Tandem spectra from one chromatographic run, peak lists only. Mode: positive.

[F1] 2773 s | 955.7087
555.188[100] 572.190[77] 556.191[57] 177.089[53] 227.201[47] 573.194[46]
175.133[43] 513.177[41] 307.263[41] 133.086[40] 410.272[39] 193.120[35]
557.189[32] 149.024[27] 523.151[23] 157.122[22] 651.529[22] 514.180[21]
135.117[21] 299.062[20] 309.202[20] 574.194[19] 225.043[19] 311.294[18]
338.343[18] 358.196[18] 409.271[17] 173.060[17] 250.252[17] 627.209[15]
408.257[14] 359.028[14] 853.593[14] 149.133[14] 679.460[13] 233.176[13]

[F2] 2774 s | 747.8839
413.266[100] 301.141[22] 167.034[15] 227.200[12] 175.133[9] 410.271[9]
376.319[6] 233.175[5] 391.335[4]

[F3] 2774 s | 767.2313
227.201[100] 391.336[39] 392.339[37] 175.133[17] 228.204[16] 409.346[16]
410.350[15] 307.263[14] 169.101[12] 410.271[12] 376.319[11] 319.299[10]
393.342[7] 233.175[7] 429.262[7] 265.194[7] 199.169[7] 255.232[6]
223.149[5] 411.355[5] 301.288[5] 409.267[4] 336.327[4] 197.133[4]
391.261[4] 338.342[4]

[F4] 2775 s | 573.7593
175.133[100] 227.201[62] 149.023[59] 410.272[56] 157.122[45] 409.266[44]
408.255[43] 233.175[36] 395.269[29] 182.191[28] 133.086[26] 311.294[24]
426.266[23] 407.249[20] 362.139[19] 411.275[17] 391.256[17] 338.342[16]
264.065[15] 199.169[15] 300.126[14] 413.267[14] 228.204[14] 247.997[13]
321.315[12] 303.304[12] 445.250[12] 426.798[11] 397.265[11] 505.337[11]
176.137[11] 336.803[10] 235.169[10] 389.244[10] 174.072[10] 424.248[10]

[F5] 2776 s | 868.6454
358.196[100] 227.200[62] 255.232[50] 364.803[42] 175.133[34] 171.138[32]
410.271[29] 359.200[27] 133.086[22] 307.263[21] 149.023[21] 409.271[20]
309.279[19] 157.122[17] 532.488[15] 233.175[13] 389.160[12] 199.169[11]
343.172[10] 338.342[10] 195.084[9] 228.204[9] 121.102[9] 283.263[8]
429.233[8] 411.275[8] 365.302[8] 426.266[8] 449.340[8] 299.061[8]
135.117[8] 408.254[7] 360.196[7] 391.258[7] 133.101[6] 225.043[6]

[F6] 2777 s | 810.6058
149.023[100] 227.201[94] 117.091[88] 115.076[73] 175.133[57] 410.272[35]
113.060[31] 283.019[28] 133.086[26] 307.263[23] 157.122[22] 233.175[22]
127.112[21] 649.056[21] 171.138[18] 408.254[17] 501.018[16] 199.169[14]
228.204[14] 454.433[12] 411.274[11] 283.263[11] 409.263[10] 426.268[10]
575.038[9] 650.059[9] 455.429[9] 121.101[8] 393.301[8] 621.418[8]
679.455[8] 255.232[8] 795.541[8] 123.117[8] 159.138[8] 135.117[7]

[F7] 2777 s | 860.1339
410.272[100] 175.133[79] 227.201[77] 133.086[53] 481.818[51] 149.023[51]
307.263[49] 157.122[42] 391.253[41] 409.267[36] 425.827[32] 423.244[28]
233.174[26] 299.062[23] 443.838[20] 121.101[19] 219.174[19] 135.117[18]
454.426[18] 407.247[18] 411.276[18] 225.043[17] 735.582[16] 123.117[15]
338.342[15] 235.977[14] 359.030[14] 437.218[14] 259.170[13] 482.820[13]
408.266[13] 391.333[13] 323.257[12] 173.060[12] 308.267[12] 255.232[12]

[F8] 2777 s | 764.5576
391.336[100] 227.200[59] 117.091[45] 115.076[42] 169.101[37] 409.346[36]
392.339[32] 149.023[20] 265.195[17] 391.258[17] 109.102[17] 175.133[16]
223.148[16] 423.242[15] 410.270[13] 376.318[12] 410.350[12] 171.138[12]
197.132[11] 252.268[10] 157.122[10] 211.148[10] 113.060[10] 209.133[10]
427.243[10] 133.086[10] 171.117[9] 237.164[9] 428.240[8] 264.187[8]
184.074[8] 429.263[8] 392.260[7] 309.280[7] 307.265[7] 121.101[7]

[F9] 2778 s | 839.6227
227.201[100] 117.091[43] 449.339[38] 175.133[29] 389.223[29] 410.272[27]
149.023[21] 157.122[15] 283.263[15] 171.138[14] 341.211[14] 255.232[13]
133.086[13] 307.263[12] 450.342[11] 228.204[11] 199.169[11] 241.216[10]
445.287[9] 390.227[9] 233.175[9] 413.267[9] 299.062[8] 213.185[7]
409.264[7] 426.267[6] 408.253[6] 333.161[6] 121.101[5] 411.275[5]
135.117[5] 239.105[5] 338.342[4] 407.249[4] 621.418[4] 184.073[4]

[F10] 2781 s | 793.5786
117.091[100] 115.076[86] 227.200[54] 175.133[47] 410.271[45] 149.023[40]
113.060[29] 157.122[27] 133.086[22] 409.270[18] 171.138[18] 307.263[17]
423.243[17] 233.174[16] 426.266[15] 391.253[15] 408.254[12] 424.249[10]
121.101[9] 184.073[9] 241.216[8] 123.117[8] 405.231[8] 338.342[8]
381.800[8] 407.250[8] 118.095[7] 127.112[7] 135.117[7] 228.204[7]
392.257[7] 418.368[7] 283.263[6] 437.222[6] 411.273[6] 173.060[6]

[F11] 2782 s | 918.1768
410.271[100] 259.169[72] 133.086[52] 175.133[46] 307.263[40] 227.200[37]
260.172[33] 409.269[30] 149.023[29] 338.342[24] 426.266[24] 135.117[24]
408.255[22] 395.268[21] 299.063[20] 432.124[20] 411.277[19] 391.254[18]
203.107[18] 157.122[18] 149.133[17] 225.042[16] 423.242[16] 173.059[15]
219.174[14] 843.408[14] 233.174[13] 323.257[13] 239.096[13] 407.254[13]
173.132[12] 177.112[12] 359.027[12] 133.102[12] 405.231[12] 364.800[11]

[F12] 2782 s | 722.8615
227.200[100] 175.133[31] 410.271[22] 335.293[19] 319.299[16] 199.169[13]
228.204[13] 233.175[13] 255.232[12] 307.263[12] 175.148[12] 157.122[11]
338.342[11] 324.326[11] 241.179[10] 333.279[10] 225.185[9] 163.148[9]
301.288[9] 317.284[8] 161.133[7] 413.266[7] 193.159[7] 411.275[6]
354.336[5] 177.164[5] 409.267[5] 212.201[5] 226.180[5] 189.164[5]
351.337[5] 355.318[5] 351.290[4] 352.322[4] 408.255[4] 171.137[4]

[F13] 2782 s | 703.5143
312.326[100] 227.200[60] 395.269[46] 359.028[37] 355.070[36] 175.133[36]
364.803[35] 365.303[34] 285.010[31] 149.023[31] 299.061[31] 313.329[25]
410.272[22] 397.265[18] 223.064[18] 233.175[16] 409.274[15] 360.028[15]
356.070[14] 225.042[14] 157.122[14] 365.804[14] 396.272[13] 333.278[11]
241.179[11] 357.068[10] 300.062[10] 361.026[9] 338.341[9] 286.010[9]
335.294[9] 167.056[8] 307.264[7] 199.169[7] 411.275[7] 287.007[6]

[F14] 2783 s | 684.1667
175.133[100] 359.028[85] 149.023[70] 227.200[50] 520.301[44] 157.122[44]
233.175[39] 285.009[31] 355.069[29] 299.061[26] 225.043[25] 360.029[24]
338.341[20] 167.056[19] 239.094[19] 312.326[18] 307.263[18] 521.304[18]
255.232[17] 410.271[16] 223.063[12] 167.034[12] 303.304[11] 321.314[11]
176.137[10] 149.043[10] 291.217[9] 264.065[9] 668.496[8] 149.133[8]
163.148[8] 159.138[8] 418.993[8] 228.205[7] 487.143[7] 339.344[7]

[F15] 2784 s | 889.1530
239.971[100] 221.961[98] 410.272[82] 356.180[80] 175.133[75] 266.959[71]
133.086[54] 307.263[47] 227.201[44] 359.029[42] 149.023[39] 408.254[37]
426.267[35] 157.122[32] 409.270[31] 299.061[30] 394.300[29] 225.043[28]
285.010[26] 357.183[26] 338.342[26] 224.237[22] 233.174[22] 437.226[22]
288.081[21] 135.117[20] 411.277[20] 300.119[20] 283.961[19] 391.255[19]
123.117[19] 167.056[19] 259.169[19] 355.171[18] 355.069[17] 173.060[17]

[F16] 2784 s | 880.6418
410.271[100] 411.274[30] 409.267[29] 408.253[18] 391.254[18] 307.263[17]
175.133[16] 133.086[15] 227.200[14] 544.486[13] 426.266[12] 407.249[10]
338.342[10] 157.122[9] 392.259[8] 405.232[8] 255.231[8] 299.061[8]
423.241[7] 173.060[7] 149.023[7] 135.117[7] 233.175[6] 123.117[6]
225.043[6] 424.247[6] 149.133[6] 412.277[5] 393.267[5] 545.490[5]
321.314[4] 133.101[4] 443.257[4] 284.129[4] 365.303[4] 163.148[4]

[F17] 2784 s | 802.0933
149.023[100] 413.266[89] 117.091[40] 115.076[38] 301.141[29] 150.027[25]
410.272[25] 175.133[21] 227.200[17] 409.272[16] 113.060[13] 167.034[13]
133.086[12] 157.123[11] 414.270[10] 307.263[9] 233.175[8] 449.128[8]
376.319[7] 391.255[7] 189.016[6] 121.102[5] 411.275[5] 219.174[5]
184.073[5] 299.060[5] 408.257[4] 135.117[4] 123.117[4]

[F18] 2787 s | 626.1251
227.201[100] 175.133[22] 355.070[13] 149.023[10] 157.122[10] 233.175[8]
408.255[8] 285.009[8] 299.061[7] 410.272[7] 359.029[5] 133.086[5]
223.063[4] 255.232[4]

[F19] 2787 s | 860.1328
410.271[100] 227.201[42] 409.266[33] 175.133[32] 149.023[32] 133.086[29]
481.818[27] 391.254[26] 425.827[25] 307.263[24] 423.242[21] 157.122[19]
443.837[17] 407.249[16] 426.265[13] 408.254[13] 121.101[13] 411.275[12]
259.169[12] 233.175[11] 405.231[11] 299.061[11] 219.174[10] 123.117[10]
135.117[10] 149.133[10] 393.268[8] 173.060[8] 225.043[8] 235.977[8]
357.315[8] 338.342[8] 300.125[8] 255.232[8] 407.816[8] 454.425[7]

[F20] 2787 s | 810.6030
117.091[100] 227.201[87] 115.076[86] 175.133[62] 149.023[56] 241.216[48]
113.060[31] 133.086[31] 157.122[30] 233.175[29] 255.232[23] 410.271[23]
199.169[23] 307.263[22] 171.138[17] 127.112[13] 228.204[13] 283.019[13]
408.255[13] 649.057[11] 454.428[11] 283.263[10] 411.275[9] 242.219[9]
121.101[8] 409.267[8] 501.018[8] 159.138[8] 135.117[8] 426.269[8]
309.278[8] 118.095[7] 411.361[7] 134.071[7] 123.117[7] 338.343[6]

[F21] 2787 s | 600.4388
410.271[100] 408.255[95] 175.133[85] 409.263[76] 391.253[47] 393.268[37]
411.274[36] 233.175[33] 255.232[31] 227.201[29] 407.248[27] 426.266[27]
394.262[20] 338.342[20] 392.256[17] 508.177[16] 239.095[16] 405.232[16]
389.248[15] 505.336[13] 253.112[13] 267.127[13] 395.267[13] 563.374[12]
264.064[11] 447.292[11] 176.136[11] 295.159[11] 228.203[11] 390.247[11]
427.271[10] 225.081[10] 357.316[10] 281.143[9] 388.228[9] 206.023[9]

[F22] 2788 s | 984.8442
227.201[100] 255.232[20] 228.204[15] 256.235[4]

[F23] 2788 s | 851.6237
358.196[100] 403.241[33] 359.199[32] 410.272[19] 195.084[14] 175.133[14]
343.173[14] 227.201[13] 416.147[12] 149.023[11] 133.086[10] 401.225[10]
409.265[9] 459.305[9] 307.263[9] 363.172[9] 389.161[9] 309.279[9]
360.196[9] 426.267[8] 171.138[8] 299.062[8] 391.253[8] 429.232[8]
407.248[7] 411.274[7] 408.255[7] 157.122[7] 404.245[7] 225.043[7]
255.232[6] 457.288[6] 359.028[6] 300.125[6] 423.244[6] 424.248[6]

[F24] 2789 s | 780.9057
309.279[100] 171.138[100] 227.200[80] 310.282[41] 393.298[27] 175.133[20]
172.141[19] 283.263[19] 255.232[14] 228.204[14] 199.169[13] 413.266[12]
410.271[11] 233.174[10] 299.061[9] 338.341[8] 441.297[8] 307.263[8]
361.026[7] 311.286[7] 359.027[7] 416.147[6] 356.070[6] 287.007[6]
409.266[6] 355.070[6] 301.059[6] 357.068[6] 442.302[6] 285.009[5]
321.315[5] 360.029[5] 319.299[5] 303.304[5] 300.062[5] 408.253[4]

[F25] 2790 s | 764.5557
117.091[100] 115.076[91] 171.138[71] 391.335[47] 309.279[46] 227.200[40]
175.133[38] 310.282[38] 109.102[34] 149.023[28] 410.271[27] 391.255[27]
423.243[26] 157.122[24] 172.141[24] 113.060[23] 252.268[20] 427.244[19]
133.086[19] 409.347[18] 238.253[18] 169.101[17] 392.339[17] 376.318[17]
409.268[14] 184.073[14] 392.258[12] 121.102[12] 135.117[12] 428.242[12]
429.262[12] 199.169[12] 307.263[11] 108.086[11] 338.341[11] 255.232[11]

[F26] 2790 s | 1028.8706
227.201[100] 255.232[39] 199.169[38] 228.204[15] 256.235[6] 200.173[4]

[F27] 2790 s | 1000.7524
227.200[100] 255.232[95] 256.235[15] 228.204[15] 89.060[7] 95.086[5]

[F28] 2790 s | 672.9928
338.341[100] 321.315[56] 303.304[50] 191.179[7] 212.200[6] 226.215[4]

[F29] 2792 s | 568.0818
227.201[100] 175.133[17] 410.272[16] 228.204[12] 157.122[9] 425.827[9]
129.055[8] 212.164[8] 171.102[6] 133.086[6] 426.828[6] 149.023[5]
233.174[5] 409.271[5] 147.065[4] 443.838[4] 175.148[4] 411.275[4]

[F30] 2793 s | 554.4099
410.272[100] 227.200[79] 117.091[54] 299.061[51] 355.070[48] 285.009[47]
115.076[46] 149.023[41] 409.271[39] 175.133[39] 223.064[34] 255.232[34]
225.043[27] 356.070[24] 338.342[24] 391.255[21] 157.122[20] 411.275[19]
359.028[18] 300.062[18] 163.148[18] 408.255[18] 133.086[17] 357.068[16]
321.315[16] 303.304[15] 239.095[15] 135.117[15] 228.204[15] 286.010[14]
395.268[14] 121.101[12] 301.060[12] 233.174[12] 198.185[11] 407.249[10]

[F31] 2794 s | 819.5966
410.271[100] 409.265[88] 391.253[64] 429.261[54] 407.248[50] 299.061[47]
359.028[42] 355.070[37] 175.133[34] 423.243[31] 285.009[30] 219.174[30]
427.240[28] 307.263[27] 405.232[24] 411.275[21] 408.252[21] 389.236[20]
227.200[18] 392.257[16] 225.043[16] 430.265[16] 233.175[15] 360.029[14]
301.140[14] 356.070[14] 300.062[13] 428.244[13] 426.268[12] 309.279[12]
223.064[12] 385.204[12] 387.221[11] 239.095[11] 171.138[10] 286.011[10]

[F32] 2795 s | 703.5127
312.326[100] 227.200[100] 175.133[67] 359.028[63] 355.070[63] 299.061[54]
285.009[50] 395.269[46] 149.023[40] 365.303[37] 364.803[35] 410.272[34]
233.174[26] 223.063[25] 356.071[25] 157.122[25] 313.329[24] 225.043[24]
397.265[23] 360.028[22] 409.273[21] 333.279[20] 335.294[20] 361.026[19]
365.803[17] 300.062[16] 357.068[16] 307.263[16] 167.056[14] 286.010[14]
255.232[13] 241.180[12] 199.169[12] 338.342[11] 301.059[11] 149.133[10]

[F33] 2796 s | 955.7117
227.200[100] 255.232[93] 555.187[31] 572.190[29] 264.269[28] 250.253[23]
239.107[20] 410.271[18] 149.023[18] 556.190[17] 256.235[17] 513.175[16]
573.191[15] 133.086[15] 307.264[13] 228.204[12] 175.133[11] 338.342[10]
177.089[9] 135.117[9] 408.253[9] 299.060[8] 225.044[8] 627.201[8]
645.218[7] 149.132[7] 574.193[7] 651.534[7] 557.191[6] 523.164[6]
426.266[6] 409.266[6] 609.197[6] 259.169[6] 193.120[6] 514.181[6]

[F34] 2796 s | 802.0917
149.023[100] 413.266[70] 150.027[25] 301.141[23] 117.091[18] 115.076[17]
167.034[13] 175.133[10] 410.272[8] 414.269[7] 227.200[7] 157.122[5]
376.319[5] 409.272[5] 113.060[5] 189.016[4] 133.086[4]

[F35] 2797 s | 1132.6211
212.103[100] 258.108[81] 410.271[76] 487.214[69] 340.161[53] 259.091[53]
227.200[44] 424.249[41] 243.108[41] 391.253[39] 409.266[39] 276.119[38]
423.242[38] 259.169[33] 316.165[33] 241.081[32] 392.256[29] 334.176[28]
453.163[26] 241.217[24] 195.077[24] 355.124[23] 411.276[23] 390.162[23]
373.135[23] 370.208[22] 415.234[22] 299.171[22] 247.144[21] 184.109[20]
425.168[20] 323.134[20] 226.082[19] 229.129[19] 426.263[18] 470.191[18]

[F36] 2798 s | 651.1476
312.326[100] 227.201[70] 228.204[54] 313.329[28] 229.207[21] 175.133[13]
233.175[6] 157.122[6]

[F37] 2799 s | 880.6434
410.271[100] 409.266[54] 307.263[42] 175.133[40] 227.200[40] 149.023[39]
133.086[38] 391.254[37] 411.274[28] 426.267[26] 408.254[26] 407.249[25]
157.122[25] 255.232[23] 299.061[22] 405.232[19] 423.242[18] 135.117[16]
392.256[15] 233.175[15] 323.259[13] 123.117[13] 424.250[13] 133.101[13]
225.043[12] 266.958[12] 338.341[12] 149.133[12] 544.488[11] 300.125[11]
359.028[11] 171.138[10] 443.257[10] 393.266[10] 389.238[10] 239.097[10]

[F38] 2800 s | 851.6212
358.196[100] 149.023[43] 403.242[41] 175.133[31] 359.199[31] 307.263[24]
410.271[21] 227.201[20] 133.086[19] 157.122[18] 416.147[18] 401.224[15]
171.138[15] 299.061[14] 343.172[13] 195.084[13] 309.278[12] 457.287[12]
389.161[12] 459.304[12] 199.169[12] 355.070[11] 408.255[11] 233.174[10]
409.267[10] 359.028[10] 411.274[9] 123.117[9] 225.043[9] 429.231[8]
462.375[8] 121.102[8] 285.009[7] 135.117[7] 426.267[7] 255.232[7]

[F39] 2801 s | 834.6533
389.223[100] 410.271[81] 175.133[69] 307.263[52] 227.200[48] 409.264[41]
445.292[40] 391.253[40] 426.267[35] 299.061[33] 407.249[32] 423.243[30]
359.028[27] 233.174[26] 355.069[26] 309.279[23] 408.253[23] 199.169[23]
285.009[22] 411.275[22] 405.233[19] 418.995[17] 392.257[17] 424.247[17]
219.174[17] 225.043[17] 184.073[16] 391.332[15] 300.126[14] 314.142[14]
308.266[14] 409.347[13] 360.031[13] 239.097[12] 308.124[12] 356.069[12]

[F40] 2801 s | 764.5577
117.091[100] 115.076[93] 171.138[88] 309.279[53] 227.200[50] 149.023[46]
310.282[45] 175.133[35] 172.141[30] 109.102[26] 113.060[26] 410.271[25]
427.244[23] 157.122[23] 133.086[20] 238.253[17] 252.269[17] 376.318[16]
391.335[16] 184.073[15] 307.263[10] 108.086[10] 233.174[10] 121.101[10]
391.255[10] 429.262[10] 123.117[9] 135.117[9] 270.279[9] 409.267[8]
256.263[8] 118.095[8] 392.257[8] 428.246[8] 107.086[7] 311.286[7]

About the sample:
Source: Theonella swinhoei
Acquired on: Q Exactive
Study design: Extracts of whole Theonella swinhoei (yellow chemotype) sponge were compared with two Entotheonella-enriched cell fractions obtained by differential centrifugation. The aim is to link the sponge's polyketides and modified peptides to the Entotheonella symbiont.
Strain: yellow chemotype
Data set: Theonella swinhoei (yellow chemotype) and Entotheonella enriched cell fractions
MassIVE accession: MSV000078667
